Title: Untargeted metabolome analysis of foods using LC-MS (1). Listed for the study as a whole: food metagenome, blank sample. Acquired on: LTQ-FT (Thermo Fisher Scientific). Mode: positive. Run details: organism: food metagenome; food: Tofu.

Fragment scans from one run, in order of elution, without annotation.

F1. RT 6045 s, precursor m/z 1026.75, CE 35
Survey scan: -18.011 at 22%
1008.6500 89
927.6366 29
913.9131 39
731.7800 34
715.6354 92
714.5176 67
713.7419 33
700.3845 63
699.5791 100
698.5491 40

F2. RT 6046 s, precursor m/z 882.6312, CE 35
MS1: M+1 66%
864.3598 30
815.4053 56
797.9099 37
797.2286 45
715.4952 45
697.3627 23
693.3152 26
675.5308 38
561.4855 25
521.3039 100

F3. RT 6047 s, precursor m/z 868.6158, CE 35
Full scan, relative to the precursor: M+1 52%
851.7531 100
841.9511 19
798.0772 60
734.8644 36
697.8925 29
686.5886 21
575.2845 47
508.4624 18
433.4299 20
419.5125 20

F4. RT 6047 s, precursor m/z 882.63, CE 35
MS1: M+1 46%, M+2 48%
815.6078 100
797.6371 82
733.4756 27
715.5821 65
697.5915 24
675.5871 36
643.5021 23
561.3476 35
521.4394 66
423.3624 24

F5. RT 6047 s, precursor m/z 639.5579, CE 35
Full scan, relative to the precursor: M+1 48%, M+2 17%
621.5534 100
611.6015 30
603.5953 8
551.4080 7
407.4437 5
406.7448 18
389.3556 40
387.1223 15
371.2881 15
369.1945 16

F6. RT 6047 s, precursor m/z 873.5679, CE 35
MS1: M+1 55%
855.5808 41
854.5538 8
701.6108 94
700.4772 14
685.6530 89
579.4637 71
563.4571 65
561.5311 29
543.3776 100
317.1954 11

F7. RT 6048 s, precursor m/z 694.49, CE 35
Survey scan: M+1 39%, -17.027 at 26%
676.5595 6
663.3343 100
659.5542 4
645.4337 6
644.4396 3
627.5124 13
626.6031 5
609.6700 4
607.3054 9
559.3011 3

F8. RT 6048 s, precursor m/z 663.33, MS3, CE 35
607.3420 100
551.3876 40
495.2375 8

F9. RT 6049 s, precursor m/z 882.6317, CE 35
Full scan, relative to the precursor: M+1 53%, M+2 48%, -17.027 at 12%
864.8669 61
849.8835 26
815.2497 100
797.5714 36
715.4075 39
691.3196 56
669.4830 35
523.7626 27
521.4911 57
275.2042 35

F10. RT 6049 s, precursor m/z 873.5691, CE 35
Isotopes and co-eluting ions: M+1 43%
855.7844 31
855.0666 22
701.5712 100
700.6702 23
685.6168 88
579.4881 60
563.4710 71
562.8583 15
561.5168 34
543.5012 92

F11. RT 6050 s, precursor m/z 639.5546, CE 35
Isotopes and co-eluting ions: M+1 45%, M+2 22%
622.2906 12
621.4163 100
611.6997 42
590.5623 8
572.3678 8
406.9746 20
389.2747 58
373.1913 10
371.2944 33
311.2441 6

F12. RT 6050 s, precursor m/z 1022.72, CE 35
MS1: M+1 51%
1005.9077 53
1004.7708 61
889.9967 42
865.6602 59
736.7130 39
729.6653 42
699.3964 100
690.7706 44
547.4880 38
533.2228 37

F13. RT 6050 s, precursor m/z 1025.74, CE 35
1007.6359 45
981.7976 15
966.6338 17
731.6974 52
715.6581 100
699.5635 88
697.5615 19
682.7010 13
681.5508 39
679.5673 18

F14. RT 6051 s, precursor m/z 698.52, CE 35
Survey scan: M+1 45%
681.5981 31
680.7558 31
679.7598 19
671.6710 19
667.3610 21
663.2795 100
631.1563 25
611.5385 15
575.5522 25
563.5583 28

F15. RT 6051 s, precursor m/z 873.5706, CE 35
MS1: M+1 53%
855.6574 26
854.6557 10
701.5311 100
685.5158 81
579.3918 47
563.3959 68
561.4909 39
544.4781 15
543.5190 67
353.3602 15

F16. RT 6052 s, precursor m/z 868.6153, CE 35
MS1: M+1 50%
853.5844 32
852.6469 55
851.8885 59
699.6380 100
698.6431 36
649.1824 27
577.4155 74
561.2966 27
560.6174 32
559.4569 37

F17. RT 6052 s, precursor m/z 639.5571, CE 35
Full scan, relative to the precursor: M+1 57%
621.5891 100
611.6259 40
603.4561 10
583.0519 21
406.9484 24
389.1907 51
387.1478 11
373.3509 12
371.3569 34
369.3700 15

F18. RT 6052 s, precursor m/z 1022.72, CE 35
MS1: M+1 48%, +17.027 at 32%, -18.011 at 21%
1004.6801 100
993.6030 29
906.8650 74
890.0883 63
886.1600 30
716.5573 37
711.6079 50
678.5841 22
581.5859 49
489.4615 43

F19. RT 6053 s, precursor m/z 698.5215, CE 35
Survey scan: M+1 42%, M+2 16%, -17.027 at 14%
681.4500 94
680.4380 76
663.1423 100
648.9014 26
645.6547 68
631.1631 43
627.7316 37
603.5107 25
575.4942 98
563.2529 36

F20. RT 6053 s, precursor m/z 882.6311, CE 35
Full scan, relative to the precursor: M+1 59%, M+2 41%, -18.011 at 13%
865.7277 100
847.5728 46
816.6159 88
815.7079 60
798.6611 83
716.6658 46
715.6196 79
675.8369 57
522.3439 50
521.3622 70

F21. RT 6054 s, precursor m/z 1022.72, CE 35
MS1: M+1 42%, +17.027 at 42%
1004.8995 57
986.6011 37
778.3238 92
776.4896 100
771.7395 41
718.7944 46
712.2442 55
661.3754 53
622.5225 35
455.5328 35

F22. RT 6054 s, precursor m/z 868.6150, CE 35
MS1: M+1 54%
853.6991 41
852.5034 46
809.6479 32
703.5742 30
699.7044 100
681.3948 32
559.4327 70
558.0784 40
540.4333 30
527.4787 65

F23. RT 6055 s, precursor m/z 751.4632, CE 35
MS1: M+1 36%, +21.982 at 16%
733.4655 100
732.7151 56
708.7076 47
705.6893 71
692.7427 49
666.5250 59
663.3071 50
610.1793 58
585.6409 53
455.1762 46

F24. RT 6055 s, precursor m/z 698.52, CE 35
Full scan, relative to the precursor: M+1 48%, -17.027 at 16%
681.0944 46
680.0563 44
663.3138 58
645.7029 100
575.3698 33
563.4376 71
545.4799 70
515.4822 26
455.4720 29
387.2344 31

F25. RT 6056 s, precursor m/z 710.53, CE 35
675.5247 20
661.5549 26
660.7203 16
657.5746 14
643.5065 74
625.6612 16
561.5156 100
521.4542 15
367.3514 23
293.3372 28

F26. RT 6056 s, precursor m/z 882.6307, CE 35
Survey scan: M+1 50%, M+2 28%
865.7300 71
816.5278 100
815.6061 31
798.6882 40
797.7062 43
733.4496 40
716.6581 86
562.3136 28
522.3712 100
521.4333 69

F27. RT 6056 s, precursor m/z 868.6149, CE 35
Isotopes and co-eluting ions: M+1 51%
852.9767 50
851.8668 45
699.6899 78
698.6697 56
683.5958 21
577.4966 29
575.2274 31
561.4819 25
559.3188 100
543.6414 41

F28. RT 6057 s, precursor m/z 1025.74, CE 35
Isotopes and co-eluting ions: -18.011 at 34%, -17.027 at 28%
1007.7834 49
939.6912 23
731.6472 100
717.5363 36
715.7944 49
713.6738 62
699.7297 54
699.1069 27
697.5658 39
681.7062 30

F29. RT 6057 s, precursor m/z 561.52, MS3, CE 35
543.5222 14
487.3705 8
461.5139 9
445.5060 7
349.5847 4
293.3506 100
275.2417 6
269.3599 4
247.0731 7
215.7207 6

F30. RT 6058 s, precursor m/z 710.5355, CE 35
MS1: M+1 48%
692.5914 12
675.2909 18
661.5477 21
643.5793 58
625.5472 17
561.5044 100
543.4467 14
521.4317 30
367.3677 14
293.2927 17
